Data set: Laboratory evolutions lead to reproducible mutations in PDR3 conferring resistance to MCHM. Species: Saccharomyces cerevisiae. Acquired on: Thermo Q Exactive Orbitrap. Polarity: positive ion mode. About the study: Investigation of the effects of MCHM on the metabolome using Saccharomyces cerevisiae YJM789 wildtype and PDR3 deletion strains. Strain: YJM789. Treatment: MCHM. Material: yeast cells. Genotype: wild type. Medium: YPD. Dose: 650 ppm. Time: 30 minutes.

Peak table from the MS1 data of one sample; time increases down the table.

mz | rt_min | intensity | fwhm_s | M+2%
228.958 | 1.04 | 1.1e5 | 6 | -
59.074 | 1.05 | 2.0e6 | 5 | -
245.077 | 1.05 | 1.0e6 | 4 | -
100.012 | 1.05 | 7.7e5 | 27 | -
119.093 | 1.05 | 4.6e5 | 6 | -
83.058 | 1.05 | 4.3e5 | 15 | -
236.163 | 1.05 | 4.0e5 | 4 | -
120.026 | 1.05 | 2.4e5 | 11 | -
258.145 | 1.05 | 1.8e5 | 3 | -
121.975 | 1.05 | 1.8e5 | 22 | -
252.007 | 1.05 | 1.7e5 | 8 | -
138.043 | 1.05 | 1.7e5 | 3 | -
532.291 | 1.05 | 1.6e5 | 10 | -
114.017 | 1.05 | 1.6e5 | 6 | -
140.996 | 1.05 | 1.6e5 | 14 | -
218.978 | 1.05 | 1.5e5 | 18 | -
208.016 | 1.05 | 1.0e5 | 4 | -
297.241 | 1.05 | 1.0e5 | 26 | -
455.214 | 1.07 | 7.3e5 | 4 | -
111.522 | 1.07 | 5.9e5 | 13 | -
70.066 | 1.07 | 3.7e5 | 6 | -
216.981 | 1.07 | 3.5e5 | 20 | -
346.234 | 1.07 | 3.2e5 | 3 | -
132.033 | 1.07 | 3.0e5 | 18 | -
215.984 | 1.07 | 2.3e5 | 19 | -
477.195 | 1.07 | 1.9e5 | 4 | -
731.541 | 1.07 | 1.9e5 | 4 | -
329.146 | 1.07 | 1.8e5 | 6 | -
61.048 | 1.07 | 1.6e5 | 11 | -
199.181 | 1.07 | 1.4e5 | 64 | -
157.097 | 1.07 | 1.1e5 | 14 | -
185.989 | 1.07 | 1.1e5 | 14 | -
72.045 | 1.07 | 1.0e5 | 3 | -
355.161 | 1.08 | 1.1e6 | 4 | -
191.150 | 1.08 | 5.5e5 | 3 | -
118.094 | 1.08 | 5.0e5 | 13 | -
74.072 | 1.08 | 4.5e5 | 7 | -
209.059 | 1.08 | 3.4e5 | 4 | -
110.522 | 1.08 | 2.8e5 | 8 | -
181.015 | 1.08 | 2.7e5 | 25 | -
141.984 | 1.08 | 2.4e5 | 20 | -
328.151 | 1.08 | 2.4e5 | 3 | -
730.538 | 1.08 | 2.3e5 | 5 | -
174.957 | 1.08 | 1.9e5 | 24 | -
192.033 | 1.08 | 1.7e5 | 3 | -
233.914 | 1.08 | 1.2e5 | 8 | -
302.197 | 1.08 | 1.2e5 | 20 | -
188.979 | 1.08 | 1.1e5 | 23 | -
570.458 | 1.08 | 1.0e5 | 52 | -
384.295 | 1.08 | 8.3e4 | 4 | -
186.981 | 1.09 | 8.2e5 | 22 | -
226.012 | 1.09 | 6.9e5 | 25 | -
176.067 | 1.09 | 4.2e5 | 4 | -
550.250 | 1.09 | 2.5e5 | 5 | -
319.114 | 1.09 | 2.5e5 | 5 | -
406.172 | 1.09 | 2.3e5 | 4 | -
454.230 | 1.09 | 2.3e5 | 4 | -
133.033 | 1.09 | 2.2e5 | 15 | -
64.018 | 1.09 | 2.1e5 | 18 | -
121.058 | 1.09 | 1.4e5 | 3 | -
254.077 | 1.11 | 9.3e5 | 4 | -
65.020 | 1.11 | 8.3e5 | 42 | -
318.301 | 1.11 | 3.8e5 | 5 | -
237.087 | 1.11 | 2.4e5 | 6 | -
550.628 | 1.11 | 1.6e5 | 17 | -
414.198 | 1.11 | 1.6e5 | 4 | -
460.269 | 1.11 | 1.4e5 | 8 | -
183.010 | 1.11 | 1.2e5 | 7 | -
132.531 | 1.12 | 2.0e6 | 19 | -
184.986 | 1.12 | 1.9e6 | 25 | -
377.145 | 1.12 | 1.1e6 | 4 | -
93.071 | 1.12 | 1.1e6 | 4 | -
119.084 | 1.12 | 9.0e5 | 5 | -
144.081 | 1.12 | 8.0e5 | 3 | -
103.055 | 1.12 | 7.8e5 | 5 | -
182.082 | 1.12 | 7.8e5 | 4 | -
91.006 | 1.12 | 7.6e5 | 26 | -
90.507 | 1.12 | 7.5e5 | 7 | -
179.118 | 1.12 | 6.9e5 | 4 | -
139.988 | 1.12 | 6.3e5 | 26 | -
162.092 | 1.12 | 5.8e5 | 4 | -
91.055 | 1.12 | 5.2e5 | 5 | -
132.035 | 1.12 | 5.0e5 | 19 | -
173.079 | 1.12 | 3.8e5 | 55 | -
228.008 | 1.12 | 3.4e5 | 17 | -
552.296 | 1.12 | 3.3e5 | 3 | -
77.039 | 1.12 | 3.3e5 | 5 | -
223.989 | 1.12 | 2.8e5 | 24 | -
133.530 | 1.12 | 2.7e5 | 16 | -
399.127 | 1.12 | 1.8e5 | 5 | -
107.967 | 1.12 | 1.7e5 | 14 | -
330.337 | 1.12 | 1.6e5 | 15 | -
289.163 | 1.12 | 1.3e5 | 34 | -
329.157 | 1.12 | 1.2e5 | 14 | -
364.233 | 1.12 | 1.2e5 | 4 | -
79.030 | 1.12 | 1.1e5 | 34 | -
118.067 | 1.13 | 1.6e6 | 3 | -
298.115 | 1.13 | 7.6e5 | 4 | -
113.017 | 1.13 | 4.8e5 | 14 | -
57.046 | 1.13 | 4.5e5 | 18 | -
